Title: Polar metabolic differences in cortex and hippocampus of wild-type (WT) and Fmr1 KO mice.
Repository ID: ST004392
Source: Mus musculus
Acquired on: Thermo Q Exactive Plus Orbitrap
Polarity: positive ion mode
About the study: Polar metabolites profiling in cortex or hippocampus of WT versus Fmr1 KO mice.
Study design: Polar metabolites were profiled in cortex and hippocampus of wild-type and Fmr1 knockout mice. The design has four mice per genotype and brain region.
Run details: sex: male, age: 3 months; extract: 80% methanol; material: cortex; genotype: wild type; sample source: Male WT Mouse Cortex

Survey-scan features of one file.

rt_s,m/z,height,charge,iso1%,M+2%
394,194.085,3.1e5,-,-,-
394,197.053,1.7e5,-,-,-
394,176.128,1.6e5,-,-,-
394,109.076,1.2e5,-,-,-
394,457.112,1.1e5,-,-,-
394,217.118,9.6e4,-,-,-
394,187.144,5.8e4,-,-,-
394,362.101,4.5e4,-,-,-
395,257.074,3.1e5,-,-,-
395,273.048,1.8e5,-,-,-
395,127.050,1.6e5,-,-,-
395,652.343,1.2e5,-,-,-
395,174.039,1.1e5,-,-,-
395,681.996,9.4e4,-,-,-
395,280.150,5.6e4,-,-,-
395,193.122,5.1e4,-,-,-
395,302.207,5.0e4,-,-,-
397,175.071,5.0e5,-,-,-
397,158.045,4.1e5,-,-,-
397,682.132,1.1e5,-,-,-
397,193.095,9.3e4,-,-,-
397,175.023,8.2e4,-,-,-
397,88.040,6.9e4,-,-,-
397,120.091,6.2e4,-,-,-
397,145.134,4.6e4,-,-,-
398,188.054,1.2e5,-,-,-
398,227.114,8.1e4,-,-,-
398,153.041,8.0e4,-,-,-
398,83.050,6.7e4,-,-,-
398,286.238,5.2e4,-,-,-
400,682.040,1.8e5,-,-,-
400,178.036,6.9e4,-,-,-
400,164.128,4.6e4,-,-,-
400,252.048,4.6e4,-,-,-
401,240.109,1.5e5,-,-,-
401,652.256,1.2e5,-,-,-
401,257.124,7.6e4,-,-,-
402,902.714,1.3e5,-,-,-
402,865.144,1.3e5,-,-,-
402,155.010,8.1e4,-,-,-
404,150.058,2.8e5,-,-,-
404,116.064,1.4e5,-,-,-
404,830.576,1.3e5,-,-,-
404,988.877,1.3e5,-,-,-
404,212.084,9.9e4,-,-,-
404,147.169,9.5e4,-,-,-
405,215.139,2.5e5,-,-,-
405,714.423,1.3e5,-,-,-
405,153.054,1.2e5,-,-,-
405,139.016,9.7e4,-,-,-
407,189.123,4.5e5,-,-,-
407,589.172,2.3e5,-,-,-
407,116.058,1.8e5,-,-,-
407,652.474,1.5e5,-,-,-
407,688.816,9.9e4,-,-,-
408,90.092,4.5e5,-,-,-
408,279.093,3.6e5,-,-,-
408,94.066,2.4e5,-,-,-
408,143.118,2.0e5,-,-,-
408,120.102,9.6e4,-,-,-
408,640.116,9.3e4,-,-,-
408,343.147,7.9e4,-,-,-
408,113.060,7.6e4,-,-,-
410,116.067,5.4e5,-,-,-
410,117.068,3.4e5,-,-,-
410,746.468,2.2e5,-,-,-
410,940.782,1.9e5,-,-,-
410,160.035,1.5e5,-,-,-
410,746.550,1.1e5,-,-,-
410,116.111,1.1e5,-,-,-
410,517.168,9.1e4,-,-,-
410,211.105,8.2e4,-,-,-
411,940.983,1.8e5,-,-,-
411,131.118,1.4e5,-,-,-
411,242.150,1.2e5,-,-,-
411,328.063,1.1e5,-,-,-
411,157.097,9.6e4,-,-,-
411,271.143,9.4e4,-,-,-
413,941.184,2.3e5,-,-,-
413,941.081,1.9e5,-,-,-
413,689.431,1.4e5,-,-,-
413,327.158,1.3e5,-,-,-
413,118.123,1.3e5,-,-,-
413,322.187,1.2e5,-,-,-
413,375.243,9.1e4,-,-,-
414,746.635,2.4e5,-,-,-
414,219.134,1.1e5,-,-,-
414,689.510,9.6e4,-,-,-
415,116.074,4.7e5,-,-,-
415,688.971,2.9e5,-,-,-
415,290.160,1.3e5,-,-,-
417,129.139,2.5e5,-,-,-
417,652.430,2.4e5,-,-,-
417,203.223,2.0e5,-,-,-
417,369.213,1.8e5,-,-,-
418,119.086,5.5e5,-,-,-
418,102.092,5.3e5,-,-,-
418,118.065,2.6e5,-,-,-
418,652.471,1.2e5,-,-,-
418,178.036,9.7e4,-,-,-
